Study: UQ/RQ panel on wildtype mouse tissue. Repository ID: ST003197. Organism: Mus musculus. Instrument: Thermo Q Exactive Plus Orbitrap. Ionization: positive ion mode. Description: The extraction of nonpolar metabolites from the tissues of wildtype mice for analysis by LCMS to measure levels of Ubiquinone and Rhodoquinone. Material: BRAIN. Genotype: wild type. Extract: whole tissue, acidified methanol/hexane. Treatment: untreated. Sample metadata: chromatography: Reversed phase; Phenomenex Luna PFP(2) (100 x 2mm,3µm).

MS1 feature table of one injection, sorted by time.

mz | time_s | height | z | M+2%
846.511 | 527 | 2.9e4 | - | -
950.530 | 527 | 2.7e4 | - | -
935.730 | 527 | 2.5e4 | - | -
780.592 | 527 | 2.6e4 | - | -
688.521 | 528 | 2.6e4 | - | -
820.442 | 528 | 2.8e4 | - | -
864.492 | 528 | 2.6e4 | - | -
797.542 | 529 | 3.5e4 | - | -
896.736 | 529 | 3.3e4 | - | -
891.696 | 529 | 3.1e4 | 1 | -
917.712 | 529 | 3.1e4 | - | -
833.576 | 529 | 3.0e4 | - | -
921.749 | 530 | 3.8e4 | 1 | -
897.743 | 530 | 3.6e4 | - | -
603.531 | 530 | 3.5e4 | - | -
937.732 | 530 | 2.9e4 | 1 | 51
889.534 | 530 | 2.9e4 | 1 | -
950.536 | 530 | 2.6e4 | - | -
864.495 | 530 | 2.7e4 | - | -
768.553 | 530 | 2.8e4 | - | -
763.609 | 530 | 2.5e4 | - | -
797.563 | 531 | 3.2e4 | - | -
820.452 | 531 | 3.2e4 | - | -
610.634 | 532 | 4.2e4 | - | -
808.592 | 532 | 3.2e4 | - | -
812.633 | 532 | 2.5e4 | - | -
808.480 | 532 | 3.7e4 | - | -
820.453 | 533 | 2.7e4 | - | -
808.616 | 533 | 3.7e4 | - | -
804.562 | 533 | 3.6e4 | - | -
808.591 | 535 | 3.1e4 | - | -
797.565 | 535 | 3.1e4 | - | -
610.634 | 536 | 4.0e4 | - | -
808.616 | 536 | 3.5e4 | - | -
889.536 | 537 | 2.9e4 | - | -
623.506 | 537 | 2.5e4 | - | -
863.494 | 537 | 6.4e4 | 1 | -
797.558 | 537 | 3.0e4 | - | -
923.594 | 537 | 2.4e4 | - | -
907.681 | 537 | 3.3e4 | - | -
820.455 | 537 | 3.2e4 | - | -
911.711 | 537 | 2.8e4 | - | -
820.442 | 539 | 2.9e4 | - | -
808.592 | 540 | 3.5e4 | - | -
808.456 | 541 | 4.1e4 | - | -
797.553 | 542 | 3.4e4 | - | -
603.526 | 542 | 2.6e4 | - | -
613.615 | 542 | 2.9e4 | - | -
921.749 | 543 | 3.9e4 | - | -
923.598 | 543 | 2.9e4 | - | -
967.648 | 543 | 2.8e4 | - | -
937.732 | 543 | 2.6e4 | - | -
879.610 | 543 | 2.6e4 | 1 | -
867.699 | 543 | 2.5e4 | - | -
603.531 | 543 | 3.4e4 | - | -
792.549 | 543 | 2.6e4 | 1 | -
808.616 | 544 | 3.2e4 | - | -
748.537 | 544 | 2.6e4 | - | -
786.600 | 545 | 2.8e4 | - | -
808.591 | 545 | 3.5e4 | - | -
820.440 | 545 | 3.0e4 | - | -
923.596 | 546 | 2.6e4 | - | -
920.723 | 546 | 2.8e4 | - | -
922.754 | 546 | 2.5e4 | 1 | -
797.554 | 547 | 3.5e4 | - | -
879.599 | 547 | 2.8e4 | - | -
786.600 | 547 | 2.7e4 | - | -
750.529 | 547 | 3.0e4 | 1 | -
786.600 | 549 | 2.7e4 | - | -
896.737 | 549 | 3.2e4 | - | -
864.494 | 549 | 2.6e4 | - | -
820.440 | 549 | 3.1e4 | - | -
923.595 | 550 | 2.7e4 | - | -
950.530 | 552 | 2.6e4 | - | -
809.462 | 552 | 2.4e4 | - | -
797.563 | 552 | 3.3e4 | - | -
728.567 | 553 | 3.1e4 | - | -
809.463 | 554 | 2.6e4 | - | -
792.547 | 555 | 2.8e4 | - | -
737.554 | 555 | 2.4e4 | - | -
820.450 | 556 | 3.3e4 | - | -
797.559 | 556 | 3.5e4 | - | -
808.484 | 556 | 4.1e4 | - | -
937.734 | 556 | 2.4e4 | - | -
780.593 | 557 | 2.7e4 | 1 | -
820.444 | 557 | 3.2e4 | - | -
835.591 | 557 | 2.8e4 | - | -
867.699 | 557 | 2.7e4 | - | -
603.527 | 557 | 2.7e4 | - | -
864.499 | 558 | 2.6e4 | - | -
879.605 | 559 | 2.8e4 | - | -
748.534 | 559 | 2.6e4 | - | -
833.576 | 559 | 2.6e4 | - | -
835.598 | 560 | 2.6e4 | - | -
923.598 | 562 | 2.7e4 | - | -
748.530 | 562 | 2.4e4 | - | -
809.486 | 564 | 2.6e4 | - | -
822.437 | 564 | 2.5e4 | 1 | -
809.463 | 565 | 2.4e4 | - | -
835.593 | 565 | 3.0e4 | - | -
